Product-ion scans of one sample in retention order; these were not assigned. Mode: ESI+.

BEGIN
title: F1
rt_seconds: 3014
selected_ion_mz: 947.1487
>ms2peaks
897.6220(999),
606.3863(540),
859.3389(433),
878.6516(290),
906.9463(275),
677.4644(275),
247.2488(273),
935.3824(212),
360.4208(194),
588.3384(189),
857.4538(174),
822.1666(141),
607.4461(137),
748.5134(124),
459.4611(111),
659.5023(110),
879.2529(92),
879.8843(88)
END

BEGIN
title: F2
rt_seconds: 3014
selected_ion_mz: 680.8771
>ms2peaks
672.2045(999),
547.0984(482),
663.5079(390),
628.2563(122),
251.7692(106),
273.8086(99),
376.7155(89),
398.9214(80),
383.3344(76),
177.1726(76),
229.9109(74),
354.9373(72),
548.0196(72),
664.4881(70),
221.1439(68),
673.1266(65),
649.9428(59),
650.5607(59)
END

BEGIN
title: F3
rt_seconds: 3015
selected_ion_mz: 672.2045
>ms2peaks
546.9482(999),
628.2162(301),
650.1960(215),
376.7410(197),
538.3664(169),
251.7973(162),
177.1592(150),
398.7160(138),
273.7301(95),
442.7569(95),
354.9106(92),
317.8328(85),
265.2905(78),
506.4704(76),
326.2422(73),
361.9039(66),
606.3526(64),
548.0755(62)
END

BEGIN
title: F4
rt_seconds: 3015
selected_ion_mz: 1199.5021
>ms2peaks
1108.8112(999),
1108.1752(692),
1088.6604(378),
1072.9486(279),
1089.7910(180),
1174.3386(175),
1162.7181(163),
1193.6420(162),
843.3243(158),
1182.4954(145),
787.0403(139),
786.1397(125),
1179.6318(121),
842.4981(116),
1181.8656(108),
888.7449(83),
899.1887(83),
889.5903(83)
END

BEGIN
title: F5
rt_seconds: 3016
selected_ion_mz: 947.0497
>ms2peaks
897.8979(999),
859.2984(984),
606.3770(863),
677.4681(795),
588.5353(684),
878.7468(680),
935.2458(614),
247.2864(608),
907.3668(399),
822.2890(367),
906.4738(361),
821.4588(338),
897.2710(323),
459.4178(307),
879.5586(255),
856.8434(254),
927.4841(237),
929.3371(234)
END

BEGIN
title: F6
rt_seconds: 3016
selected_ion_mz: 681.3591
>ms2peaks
671.9716(999),
672.6942(608),
547.1445(528),
663.4678(407),
273.8003(107),
295.8005(93),
664.5584(93),
628.2043(92),
398.9528(87),
548.0682(80),
355.0727(79),
383.3293(76),
221.2494(71),
229.9772(66),
177.0571(66),
265.3111(60),
650.7701(60),
649.9534(59)
END

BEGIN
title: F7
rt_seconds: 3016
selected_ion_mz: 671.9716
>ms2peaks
547.1621(999),
251.8134(302),
628.0881(267),
354.8223(194),
650.1203(189),
376.8211(171),
295.8680(165),
177.2301(156),
339.3741(147),
606.1356(142),
221.2099(132),
273.7924(115),
619.2604(106),
399.1242(105),
265.1818(99),
383.3967(93),
309.2690(92),
538.4675(91)
END

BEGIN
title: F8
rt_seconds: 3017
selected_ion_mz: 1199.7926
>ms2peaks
1108.8429(999),
1088.6396(330),
1182.1941(234),
1089.7312(167),
888.5449(116),
1196.9698(109),
898.3472(98),
1179.7190(75),
1180.5085(70),
987.9087(66),
1108.0354(65),
1036.7855(65),
889.5460(52),
1073.1934(47),
1110.0033(44),
841.1365(43),
988.8321(41)
END

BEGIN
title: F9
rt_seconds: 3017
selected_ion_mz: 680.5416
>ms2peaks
672.1523(999),
663.5182(399),
546.8647(340),
547.5693(322),
273.7921(152),
628.3500(150),
650.3282(130),
295.8056(124),
339.3817(118),
229.8385(96),
398.8275(91),
177.1441(83),
420.7073(80),
376.6764(80),
221.2419(78),
309.3586(76),
355.1667(75),
383.3792(74)
END

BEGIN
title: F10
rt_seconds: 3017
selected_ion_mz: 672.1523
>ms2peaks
547.0110(999),
376.8605(279),
251.7255(230),
627.9139(215),
398.6955(210),
221.1480(154),
295.7471(146),
538.5032(134),
309.3844(125),
650.2170(108),
548.0489(89),
650.8293(88),
506.6646(78),
383.1528(77),
634.3721(75),
350.8839(74),
486.0772(70),
353.4086(67)
END

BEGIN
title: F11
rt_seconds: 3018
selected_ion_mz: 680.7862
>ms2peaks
671.9876(999),
547.1122(813),
663.4696(589),
672.7147(483),
376.9980(183),
650.1425(170),
273.7018(135),
295.8888(135),
548.0825(133),
398.8163(129),
354.9485(126),
628.7391(125),
221.2519(111),
627.9570(109),
339.3705(104),
229.7907(103),
177.1726(100),
383.3183(94)
END

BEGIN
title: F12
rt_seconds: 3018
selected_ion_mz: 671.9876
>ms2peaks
546.8663(999),
221.1533(426),
354.8232(381),
538.4544(349),
251.7615(339),
650.2608(326),
628.0289(314),
207.8022(266),
309.2240(248),
547.5888(244),
377.0736(240),
229.9723(215),
199.1423(180),
628.6345(169),
398.9420(149),
420.8383(123),
647.4217(122),
618.7777(119)
END

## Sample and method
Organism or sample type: Natrarchaeobius chitinivorans
Acquired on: LTQ XL
Preparation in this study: Freeze-dried biomass extracted by modified Bligh-Dyer, redissolved in hexane:isopropanol:water, analysed by normal-phase HPLC-ion trap MS (LTQ XL).
Setting: hypersaline lake isolate
Material: archaeal biomass lipid extract
Project: Lipidome of archaea From Hypersaline Lakes2
Tags: amylolytic natronoarchaea, sulfur-respiring haloarchaea, hypersaline lakes, lipids, archaea
